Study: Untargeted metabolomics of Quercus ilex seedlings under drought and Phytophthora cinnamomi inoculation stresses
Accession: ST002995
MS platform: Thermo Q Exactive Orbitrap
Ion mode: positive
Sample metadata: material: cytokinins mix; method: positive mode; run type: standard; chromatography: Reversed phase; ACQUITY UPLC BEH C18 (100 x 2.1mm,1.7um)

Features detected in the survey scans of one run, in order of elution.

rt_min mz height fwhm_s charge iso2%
7.32 144.102 1.3e5 17 - -
7.34 209.154 1.3e5 6 - -
7.34 185.078 1.2e5 6 - -
7.34 72.937 1.1e5 6 - -
7.34 185.988 1.0e5 11 - -
7.35 200.093 7.6e5 3 - -
7.35 167.049 3.9e5 344 - -
7.35 165.091 1.4e5 6 - -
7.35 154.047 1.2e5 6 - -
7.35 137.132 1.1e5 5 - -
7.36 268.188 3.3e5 3 - -
7.36 236.162 2.9e5 3 - -
7.36 112.039 1.3e5 14 - -
7.36 155.070 1.2e5 12 - -
7.38 331.208 1.6e5 13 - -
7.38 238.929 1.3e5 7 - -
7.38 267.156 1.1e5 7 - -
7.39 203.127 1.1e6 4 - -
7.39 171.101 2.1e5 23 - -
7.39 207.135 1.5e5 7 - -
7.39 389.250 1.4e5 8 - -
7.41 191.164 6.4e5 3 - -
7.42 179.104 7.4e5 3 - -
7.42 139.112 5.8e5 6 - -
7.42 192.138 2.6e5 6 - -
7.42 121.101 1.6e5 26 - -
7.43 251.125 7.2e5 4 - -
7.43 157.122 4.0e5 6 - -
7.43 399.177 3.5e5 4 - -
7.43 163.111 3.3e5 7 - -
7.43 229.143 2.2e5 4 - -
7.43 196.012 1.4e5 20 - -
7.45 97.039 1.6e5 28 - -
7.45 146.060 1.3e5 6 - -
7.46 118.981 3.0e5 64 - -
7.46 136.075 1.7e5 41 - -
7.46 263.056 1.4e5 8 - -
7.46 163.971 1.4e5 6 - -
7.46 295.151 1.4e5 6 - -
7.46 141.071 1.2e5 7 - -
7.46 239.125 1.1e5 6 - -
7.47 201.009 2.1e5 136 - -
7.47 136.931 1.4e5 13 - -
7.47 175.096 1.2e5 6 - -
7.49 227.956 1.6e5 119 - -
7.49 269.135 1.5e5 17 - -
7.49 142.991 1.4e5 5 - -
7.49 107.085 1.3e5 5 - -
7.49 143.038 1.2e5 14 - -
7.50 223.130 4.4e5 6 - -
7.50 98.985 2.0e5 19 - -
7.50 161.009 1.7e5 7 - -
7.50 253.141 1.4e5 6 - -
7.50 114.040 1.3e5 12 - -
7.51 209.150 3.0e5 8 - -
7.51 201.148 2.7e5 7 - -
7.51 172.133 1.3e5 8 - -
7.53 325.141 3.4e5 3 - -
7.53 163.983 1.6e5 22 - -
7.53 369.188 1.5e5 9 - -
7.53 207.135 1.5e5 4 - -
7.53 196.091 1.3e5 25 - -
7.53 129.959 1.1e5 6 - -
7.54 149.023 1.4e6 5 - -
7.54 177.054 1.3e6 4 - -
7.54 223.096 1.1e6 3 - -
7.54 173.981 2.0e5 22 - -
7.54 199.130 1.7e5 3 - -
7.54 305.157 1.3e5 13 - -
7.54 179.070 1.2e5 25 - -
7.54 145.086 1.2e5 20 - -
7.55 153.054 2.4e5 11 - -
7.55 109.064 2.2e5 4 - -
7.55 172.058 2.2e5 198 - -
7.57 209.033 1.6e5 24 - -
7.57 104.107 1.3e5 4 - -
7.57 345.906 1.1e5 7 - -
7.58 127.075 2.7e5 58 - -
7.58 137.991 1.3e5 15 - -
7.58 162.958 1.3e5 19 - -
7.58 203.008 1.1e5 6 - -
7.59 136.954 1.4e5 15 - -
7.59 185.078 1.3e5 9 - -
7.61 153.053 2.3e5 11 - -
7.61 144.065 1.5e5 10 - -
7.61 109.076 1.3e5 13 - -
7.61 253.945 1.2e5 8 - -
7.62 239.125 3.8e5 5 - -
7.62 276.199 1.8e5 32 - -
7.62 238.929 1.8e5 23 - -
7.62 165.091 1.4e5 15 - -
7.63 154.045 1.4e5 11 - -
7.63 151.035 1.2e5 13 - -
7.63 305.245 1.1e5 6 - -
7.65 109.064 2.3e5 5 - -
7.65 128.982 1.7e5 141 - -
7.65 217.068 1.4e5 17 - -
7.65 114.055 1.4e5 14 - -
7.66 158.997 6.5e5 233 - -
7.66 107.001 1.6e5 154 - -
7.66 241.121 1.5e5 8 - -
7.66 188.978 1.5e5 19 - -
7.66 227.126 1.3e5 9 - -
7.67 261.109 2.0e5 9 - -
7.69 141.002 1.4e5 6 - -
7.69 251.161 1.4e5 40 - -
7.69 136.931 1.2e5 6 - -
7.70 130.086 1.3e5 17 - -
7.70 135.080 1.3e5 16 - -
7.70 141.054 1.1e5 4 - -
7.72 153.054 2.7e5 10 - -
7.72 181.122 1.8e5 36 - -
7.72 171.102 1.5e5 7 - -
7.72 196.012 1.4e5 31 - -
7.72 136.954 1.2e5 5 - -
7.73 241.177 4.1e5 5 - -
7.73 157.978 1.3e5 12 - -
7.74 262.907 2.2e5 171 - -
7.74 265.177 1.9e5 7 - -
7.74 392.287 1.6e5 77 - -
7.76 186.221 3.6e5 3 - -
7.76 109.064 2.4e5 6 - -
7.76 193.119 2.1e5 7 - -
7.76 195.135 1.7e5 9 - -
7.76 100.988 1.4e5 15 - -
7.76 151.075 1.2e5 18 - -
7.77 102.055 1.5e5 21 - -
7.78 217.032 1.3e5 8 - -
7.80 139.988 3.3e5 254 - -
7.80 277.141 2.5e5 3 - -
7.80 173.981 1.7e5 16 - -
7.80 272.185 1.6e5 3 - -
7.80 126.055 1.3e5 16 - -
7.80 133.959 1.2e5 5 - -
7.81 268.188 1.4e6 3 - -
7.81 179.107 3.3e5 6 - -
7.81 295.151 3.0e5 4 - -
7.81 163.983 1.7e5 8 - -
7.81 251.125 1.3e5 15 - -
7.81 237.109 1.3e5 11 - -
7.81 169.005 1.3e5 14 - -
7.82 172.169 8.7e5 3 - -
7.82 307.096 6.4e5 3 - -
7.82 329.078 6.3e5 4 - -
7.82 278.028 2.5e5 3 - -
7.82 256.046 1.9e5 3 - -
7.82 193.083 1.2e5 6 - -
7.82 128.070 1.1e5 11 - -
7.84 183.062 1.5e5 23 - -
7.84 129.959 1.5e5 17 - -
7.85 144.065 1.5e5 8 - -
7.85 217.143 1.4e5 6 - -
7.85 269.136 1.4e5 19 - -
7.85 109.076 1.3e5 10 - -
7.85 113.096 1.2e5 15 - -
7.86 153.054 2.4e5 7 - -
7.86 267.156 2.1e5 11 - -
7.86 225.999 1.7e5 9 - -
7.86 119.089 1.5e5 35 - -
7.86 146.060 1.3e5 16 - -
7.86 217.068 1.3e5 5 - -
7.86 223.094 1.2e5 6 - -
7.88 244.190 1.2e6 3 - -
7.88 266.172 9.9e5 3 - -
7.88 226.180 7.7e5 3 - -
7.90 269.209 1.5e5 4 - -
7.90 114.055 1.3e5 15 - -
7.92 149.007 3.8e5 17 - -
7.92 116.982 2.4e5 8 - -
7.92 215.164 1.7e5 10 - -
7.92 165.091 1.7e5 17 - -
7.92 392.287 1.3e5 17 - -
7.92 203.007 1.2e5 17 - -
7.92 133.959 1.0e5 5 - -
7.93 262.033 2.1e5 5 - -
7.93 229.180 1.7e5 3 - -
7.93 98.985 1.7e5 6 - -
7.93 163.983 1.2e5 6 - -
7.93 245.128 1.2e5 7 - -
7.94 165.127 1.5e6 4 - -
7.94 187.109 4.5e5 3 - -
7.94 266.151 2.9e5 3 - -
7.94 221.151 1.8e5 44 - -
7.94 190.979 1.6e5 93 - -
7.94 106.040 1.3e5 9 - -
7.96 247.130 3.0e5 3 - -
7.96 207.135 2.8e5 9 - -
7.96 211.169 2.1e5 20 - -
7.97 188.978 1.6e5 16 - -
7.97 261.908 1.3e5 20 - -
8.00 241.141 8.2e5 5 - -
8.00 280.188 8.0e5 3 - -
8.00 109.064 2.1e5 9 - -
8.00 107.037 1.3e5 19 - -
8.00 154.047 1.3e5 9 - -
8.01 153.053 2.3e5 37 - -
8.01 227.125 1.5e5 16 - -
8.03 109.064 2.5e5 11 - -
8.03 121.101 1.5e5 23 - -
8.03 142.991 1.5e5 23 - -
8.03 133.966 1.4e5 23 - -
8.03 111.117 1.4e5 14 - -
8.03 319.224 1.3e5 9 - -
8.03 241.029 1.3e5 8 - -
8.03 143.038 1.2e5 7 - -
8.03 133.040 1.2e5 23 - -
8.04 234.170 3.7e5 3 - -
8.04 143.070 2.2e5 58 - -
8.04 203.128 2.1e5 4 - -
8.04 141.983 1.3e5 13 - -
8.05 217.143 1.3e6 4 - -
8.05 74.060 1.3e6 340 - -
8.05 185.078 1.4e5 12 - -
8.05 151.035 1.4e5 7 - -
8.05 135.080 1.4e5 6 - -
8.05 178.010 1.4e5 10 - -
8.07 135.117 1.6e5 16 - -
8.07 287.132 1.3e5 11 - -
8.07 118.964 1.2e5 15 - -
8.08 183.080 7.0e5 3 - -
8.08 118.982 3.6e5 19 - -
8.08 128.019 1.5e5 88 - -
8.08 141.071 1.4e5 6 - -
8.08 104.070 1.3e5 24 - -
8.11 153.053 2.1e5 82 - -
8.11 305.157 1.6e5 22 - -
8.11 128.107 1.4e5 13 - -
8.11 146.060 1.3e5 11 - -
8.11 96.044 1.3e5 6 - -
8.12 262.177 4.5e5 3 - -
8.12 215.164 2.8e5 18 - -
8.12 167.143 2.1e5 27 - -
8.12 169.046 1.5e5 11 - -
8.12 104.107 1.4e5 23 - -
8.12 227.974 1.4e5 13 - -
8.12 240.925 1.4e5 15 - -
8.12 70.048 1.3e5 19 - -
8.13 237.146 6.3e5 6 - -
8.13 217.068 1.5e5 13 - -
8.13 235.130 1.4e5 9 - -
8.13 115.112 1.3e5 14 - -
8.13 192.138 1.2e5 5 - -
8.15 397.183 5.2e5 4 - -
8.15 140.996 3.1e5 225 - -
8.15 178.122 1.9e5 26 - -
8.15 185.988 1.4e5 21 - -
8.16 263.056 6.8e5 22 - -
8.16 159.016 5.2e5 73 - -
8.16 183.174 1.7e5 19 - -
8.16 235.010 1.2e5 6 - -
8.16 340.893 1.2e5 8 - -
8.17 147.120 4.5e5 56 - -
8.17 271.188 2.5e5 4 - -
8.17 171.101 1.5e5 23 - -
8.17 135.982 1.3e5 8 - -
8.17 97.991 1.3e5 10 - -
8.17 295.151 1.2e5 7 - -
8.19 193.120 8.9e5 3 - -
8.19 171.138 5.0e5 7 - -
8.19 153.127 4.3e5 6 - -
8.19 209.154 2.7e5 4 - -
8.19 135.117 2.3e5 21 - -
8.19 143.070 1.8e5 3 - -
8.19 183.062 1.4e5 17 - -
8.19 133.959 1.3e5 9 - -
8.20 350.987 2.2e5 4 - -
8.20 329.005 2.1e5 4 - -
8.20 154.047 1.3e5 5 - -
8.20 278.970 1.2e5 11 - -
8.21 107.085 1.3e5 19 - -
8.23 265.939 1.9e5 215 - -
8.23 146.060 1.2e5 8 - -
8.24 317.136 8.5e5 5 - -
8.24 159.015 5.0e5 3 - -
8.24 118.982 3.0e5 10 - -
8.24 172.169 2.7e5 15 - -
8.24 183.138 1.7e5 99 - -
8.24 277.143 1.7e5 4 - -
8.24 206.190 1.6e5 4 - -
8.24 130.086 1.5e5 23 - -
8.24 162.076 1.3e5 16 - -
8.24 267.156 1.3e5 16 - -
8.24 142.991 1.3e5 9 - -
8.24 163.983 1.2e5 3 - -
8.25 223.063 4.1e5 24 - -
8.25 153.948 3.6e5 282 - -
8.25 177.957 1.5e5 79 - -
8.25 331.209 1.4e5 5 - -
8.25 227.126 1.2e5 6 - -
8.25 164.990 1.2e5 9 - -
8.27 163.039 1.3e6 5 - -
8.27 237.112 7.2e5 4 - -
8.27 205.086 1.5e5 7 - -
8.28 225.146 3.7e5 11 - -
8.28 531.311 1.7e5 3 - -
8.29 263.125 3.0e5 3 - -
8.29 181.122 2.1e5 28 - -
8.29 251.125 1.7e5 15 - -
8.29 102.055 1.3e5 18 - -
8.29 176.922 1.2e5 6 - -
8.31 241.177 7.6e5 5 - -
8.31 109.064 1.9e5 10 - -
8.31 155.143 1.5e5 6 - -
8.31 164.128 1.4e5 48 - -
8.31 151.035 1.4e5 5 - -
8.31 392.287 1.3e5 10 - -
8.32 159.016 5.3e5 5 - -
8.32 309.227 1.3e5 8 - -
8.32 280.162 1.2e5 6 - -
8.33 309.167 2.0e5 3 - -
8.33 107.001 1.6e5 29 - -
8.33 136.075 1.5e5 31 - -
8.33 144.065 1.3e5 12 - -
8.33 146.003 1.2e5 10 - -
8.35 114.040 1.7e5 42 - -
8.35 277.072 1.6e5 15 - -
8.35 187.057 1.4e5 13 - -
8.35 104.107 1.3e5 8 - -
8.35 210.007 1.3e5 8 - -
8.36 269.172 5.3e5 5 - -
8.36 187.133 5.1e5 6 - -
8.36 227.200 4.8e5 6 - -
8.36 249.182 4.7e5 4 - -
8.36 201.148 4.5e5 5 - -
8.36 137.096 2.6e5 52 - -
8.36 171.992 2.1e5 123 - -
8.36 136.036 1.4e5 11 - -
8.36 128.981 1.3e5 16 - -
8.36 148.076 1.3e5 7 - -
8.38 223.166 3.4e5 82 - -
8.38 137.132 3.3e5 9 - -
8.38 201.185 3.0e5 14 - -
8.38 317.135 2.0e5 6 - -
8.38 269.209 1.7e5 5 - -
8.38 281.208 1.5e5 10 - -
8.38 193.143 1.4e5 19 - -
8.38 103.955 1.2e5 3 - -
8.40 170.096 1.4e6 6 1 -
8.40 309.203 9.1e5 6 - -
8.40 133.039 1.2e5 8 - -
8.42 245.151 2.2e5 3 - -
8.42 154.047 1.5e5 19 - -
8.43 249.146 1.2e6 4 - -
8.43 253.177 6.3e5 9 - -
8.43 107.037 1.5e5 13 - -
8.43 121.101 1.4e5 21 - -
8.43 97.991 1.4e5 7 - -
8.44 141.091 1.3e6 4 - -
8.44 227.128 4.8e5 3 - -
8.44 207.135 2.9e5 15 - -
8.44 255.120 1.6e5 39 - -
8.44 96.044 1.6e5 17 - -
8.44 174.032 1.3e5 10 - -
8.46 277.178 7.4e5 8 - -
8.46 183.174 1.5e5 5 - -
8.46 143.038 1.4e5 15 - -
8.46 160.045 1.3e5 11 - -
8.46 71.988 1.2e5 5 - -
8.47 317.172 1.1e6 3 - -
8.47 178.010 1.6e5 17 - -
8.48 415.252 1.0e6 4 - -
8.48 159.016 6.0e5 14 - -
8.48 225.182 3.3e5 4 - -
8.48 295.188 1.9e5 12 - -
8.50 269.172 4.3e5 5 - -
8.50 118.982 3.4e5 20 - -
8.50 128.143 1.7e5 6 - -
8.50 185.031 1.5e5 31 - -
8.50 89.961 1.3e5 12 - -
8.51 227.161 5.2e5 4 - -
8.51 241.029 1.8e5 23 - -
8.51 266.934 1.7e5 27 - -
8.51 223.093 1.6e5 7 - -
8.51 337.235 1.5e5 5 - -
8.51 133.039 1.3e5 11 - -
8.51 171.074 1.3e5 6 - -
8.51 163.983 1.2e5 6 - -
8.52 109.065 3.2e5 12 - -
8.52 139.075 2.1e5 31 - -
8.52 197.003 1.7e5 21 - -
8.54 149.060 1.9e5 5 - -
8.54 241.954 1.7e5 13 - -
8.54 245.985 1.5e5 13 - -
8.54 214.917 1.4e5 8 - -
8.54 293.208 1.3e5 4 - -
8.55 219.047 1.5e5 14 - -
8.55 169.046 1.4e5 11 - -
8.55 225.956 1.3e5 6 - -
8.56 341.157 3.7e5 4 - -
8.56 257.136 1.5e5 10 - -
8.56 178.122 1.4e5 11 - -
8.56 305.157 1.3e5 3 - -
8.58 275.161 3.4e5 3 - -
8.59 339.214 4.1e5 4 - -
8.59 371.240 2.8e5 3 - -
8.59 307.188 2.5e5 5 - -
8.59 241.029 1.6e5 12 - -
8.59 183.099 1.6e5 8 - -
8.59 285.205 1.3e5 4 - -
8.60 221.151 4.1e5 5 - -
